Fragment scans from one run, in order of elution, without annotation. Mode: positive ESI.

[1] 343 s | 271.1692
<mass_to_charge>68.0604 184.8049 189.0901 215.1056 218.1391 218.1629 221.7466 236.7654 243.8780 259.8724 271.1714</mass_to_charge>
<I>63 70 101 72 112 111 64 57 66 98 999</I>

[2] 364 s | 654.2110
<mass_to_charge>291.1704 301.0147 302.0240 329.0111 346.0393 398.0693 426.0637 444.0731</mass_to_charge>
<I>190 54 202 540 65 49 999 255</I>

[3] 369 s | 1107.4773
<mass_to_charge>368.0381 369.0396 370.0348 376.1862 677.2180 678.2086</mass_to_charge>
<I>126 79 999 46 62 549</I>

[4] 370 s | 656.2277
<mass_to_charge>217.8703 287.9849 288.9875 291.1698 292.1733 293.1753 303.0316 304.0348 305.0423 306.0143 348.0528 349.0559 350.0591 385.0366 386.0404 387.0428 428.0785 429.0820 430.0847 558.3003 612.2305 640.2223</mass_to_charge>
<I>44 46 50 185 352 232 292 280 128 123 761 999 525 270 481 398 125 293 294 65 47 734</I>

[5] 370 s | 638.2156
<mass_to_charge>291.1700 303.0312 341.0470 348.0515 385.0368 428.0793 638.2144</mass_to_charge>
<I>734 672 62 68 999 296 130</I>

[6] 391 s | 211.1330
<mass_to_charge>61.0564 71.0498 95.0856 111.0443 123.0807 141.0915 146.9881 151.1127 153.0911 165.1278 193.1222 193.1586 211.1313</mass_to_charge>
<I>29 57 32 34 488 51 37 40 424 57 69 70 999</I>

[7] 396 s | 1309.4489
<mass_to_charge>291.1703 383.0394 385.0366 426.0809 428.0786 636.2180 637.2205 638.2166</mass_to_charge>
<I>196 115 100 129 136 999 126 977</I>

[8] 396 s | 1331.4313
<mass_to_charge>217.9312 303.3110 368.0365 369.0416 370.0349 376.1842 676.2104 676.3418 677.2151 678.2095</mass_to_charge>
<I>105 41 934 85 825 66 999 41 131 941</I>

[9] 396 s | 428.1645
<mass_to_charge>57.0764 74.0971 106.9558 303.3228 385.0362 428.1647</mass_to_charge>
<I>51 78 51 159 180 999</I>

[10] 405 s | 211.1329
<mass_to_charge>64.9694 71.0497 86.0969 99.0439 123.0807 151.1127 153.0912 165.1276 193.1226 193.1584 211.1305</mass_to_charge>
<I>48 97 65 60 539 73 522 51 124 107 999</I>

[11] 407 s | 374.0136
<mass_to_charge>60.9285 74.0970 89.9251 95.1253 277.8520 284.1269 350.9975</mass_to_charge>
<I>51 129 51 49 57 59 999</I>

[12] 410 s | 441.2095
<mass_to_charge>132.1286 217.8324 269.2621 341.1053 381.1353 413.1602 441.2103</mass_to_charge>
<I>34 140 34 30 59 151 999</I>

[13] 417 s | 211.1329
<mass_to_charge>71.0498 95.0862 111.0442 121.0283 123.0807 151.1117 153.0908 165.1278 193.1239 203.1245 211.1311</mass_to_charge>
<I>93 55 78 49 412 69 383 53 58 63 999</I>

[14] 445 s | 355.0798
<mass_to_charge>134.1772 176.7967 198.9649 242.9547 355.0793</mass_to_charge>
<I>33 29 115 485 999</I>

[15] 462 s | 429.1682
<mass_to_charge>74.0971 75.1003 355.0761 356.0791</mass_to_charge>
<I>999 250 46 171</I>

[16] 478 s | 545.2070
<mass_to_charge>58.0197 160.1648 188.0811 192.2413 303.3093 351.2317 368.2352 369.2428 391.2216 468.1575 486.1702 504.1802 522.1913 545.2047</mass_to_charge>
<I>44 47 50 40 92 845 60 92 67 85 397 999 964 121</I>

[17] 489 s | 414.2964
<mass_to_charge>74.0971 130.0865 303.3247 341.2065</mass_to_charge>
<I>999 461 45 104</I>

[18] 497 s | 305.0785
<mass_to_charge>268.8813 305.0783</mass_to_charge>
<I>16 999</I>

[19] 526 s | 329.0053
<mass_to_charge>98.9846 174.9922 176.9894 252.9968</mass_to_charge>
<I>999 355 212 61</I>

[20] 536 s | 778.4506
<mass_to_charge>183.1131 252.1330 303.3193 369.2136 420.2250 434.2128 438.2340 519.2653 590.2869 705.3616</mass_to_charge>
<I>60 77 85 377 156 55 999 43 42 269</I>

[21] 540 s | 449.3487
<mass_to_charge>74.0970 376.2593 449.3486</mass_to_charge>
<I>748 999 356</I>

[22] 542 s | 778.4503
<mass_to_charge>183.1126 221.8275 252.1339 369.2129 420.2256 438.2345 590.2954 705.3609</mass_to_charge>
<I>73 40 73 411 162 999 42 295</I>

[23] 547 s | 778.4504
<mass_to_charge>183.1132 252.1341 369.2130 420.2242 438.2345 705.3604</mass_to_charge>
<I>60 76 423 193 999 271</I>

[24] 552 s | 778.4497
<mass_to_charge>183.1124 227.1652 252.1348 369.2135 420.2225 438.1696 438.2347 590.2943 705.3602</mass_to_charge>
<I>59 41 87 448 238 57 999 55 276</I>

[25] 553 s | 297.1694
<mass_to_charge>95.0496 119.0857 133.1012 147.1168 161.1324 173.1325 175.1481 191.1429 201.1273 209.1534 219.1378 233.1536 237.1481 251.1610 255.1586 269.1897 279.1752</mass_to_charge>
<I>114 191 479 44 179 207 295 751 231 222 999 76 134 267 399 282 76</I>

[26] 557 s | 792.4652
<mass_to_charge>252.1329 383.2285 434.2415 452.2504 719.3774</mass_to_charge>
<I>90 446 187 999 410</I>

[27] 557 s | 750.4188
<mass_to_charge>114.0558 145.9579 161.0202 173.9146 183.1123 252.1342 369.2130 420.2253 438.2350 508.5472 519.2591 619.4309 705.3624</mass_to_charge>
<I>62 41 43 42 54 74 475 206 999 44 52 41 204</I>

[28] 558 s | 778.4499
<mass_to_charge>114.0551 183.1129 252.1342 369.2129 420.2237 438.2342 705.3602</mass_to_charge>
<I>41 60 82 465 191 999 302</I>

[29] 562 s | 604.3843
<mass_to_charge>74.0970 151.0761 217.0710 231.1374 604.3840</mass_to_charge>
<I>999 50 126 47 503</I>

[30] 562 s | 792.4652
<mass_to_charge>183.1125 252.1337 383.2289 434.2420 452.2502 719.3757</mass_to_charge>
<I>64 69 443 193 999 320</I>

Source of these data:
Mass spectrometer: Q Exactive HF
Preparation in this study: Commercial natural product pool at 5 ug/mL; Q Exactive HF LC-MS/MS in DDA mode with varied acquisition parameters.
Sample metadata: dose: 5 ug/mL; method: DDA, NCE 20; material: commercial natural products pool
Study: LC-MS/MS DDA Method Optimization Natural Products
